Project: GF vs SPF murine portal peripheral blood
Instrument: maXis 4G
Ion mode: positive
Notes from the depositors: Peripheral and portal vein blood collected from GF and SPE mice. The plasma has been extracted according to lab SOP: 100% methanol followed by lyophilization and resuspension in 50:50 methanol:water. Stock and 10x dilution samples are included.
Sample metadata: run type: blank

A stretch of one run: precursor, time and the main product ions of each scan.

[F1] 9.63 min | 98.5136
96.010	100
87.006	72
88.004	28
86.011	25
78.986	18
78.999	17
97.010	12

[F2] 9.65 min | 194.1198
194.117	100
135.046	76
138.068	18
169.988	13
82.947	13
175.093	13
171.960	12
107.959	12
157.013	12
151.945	11

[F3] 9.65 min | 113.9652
113.966	100
91.000	61
92.004	30
94.987	27
82.002	26
84.060	12
90.949	5

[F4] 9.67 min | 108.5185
87.005	100
95.014	29
96.011	29
86.008	22
98.015	20
104.026	20
96.998	15
97.996	14
90.949	13
99.948	12

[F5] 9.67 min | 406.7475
335.178	100
405.179	29
337.191	28
377.045	27
152.988	25
383.689	25
184.074	24
133.977	23
375.216	23
255.035	22

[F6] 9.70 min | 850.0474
808.004	100
809.003	26
184.076	20
245.937	14
227.925	14
675.988	12
850.053	11
164.960	10
411.945	9
277.146	7

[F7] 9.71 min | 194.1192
194.121	100
83.023	15
107.963	13
175.039	10
152.935	9
169.967	9
170.963	7
105.071	7
135.043	6
154.969	6

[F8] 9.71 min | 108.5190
87.005	100
95.014	30
96.011	29
99.950	24
90.904	18
82.000	16
86.007	15
99.013	9

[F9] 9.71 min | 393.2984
393.303	100
339.245	20
263.039	14
215.969	13
359.283	13
148.091	13
264.290	13
241.052	12
318.904	12
369.283	12

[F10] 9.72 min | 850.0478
808.002	100
184.075	22
809.000	16
850.047	14
478.330	9
848.464	8
167.942	7
154.992	6
305.150	6
245.934	6

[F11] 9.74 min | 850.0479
808.006	100
850.044	29
809.008	28
184.072	16
676.000	10
245.939	9
502.335	9
233.966	8
754.547	8
847.062	8

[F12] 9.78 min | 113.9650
113.965	100
91.002	22
90.951	16
103.014	13
108.018	13
112.017	12
94.014	12
100.944	12
80.997	8
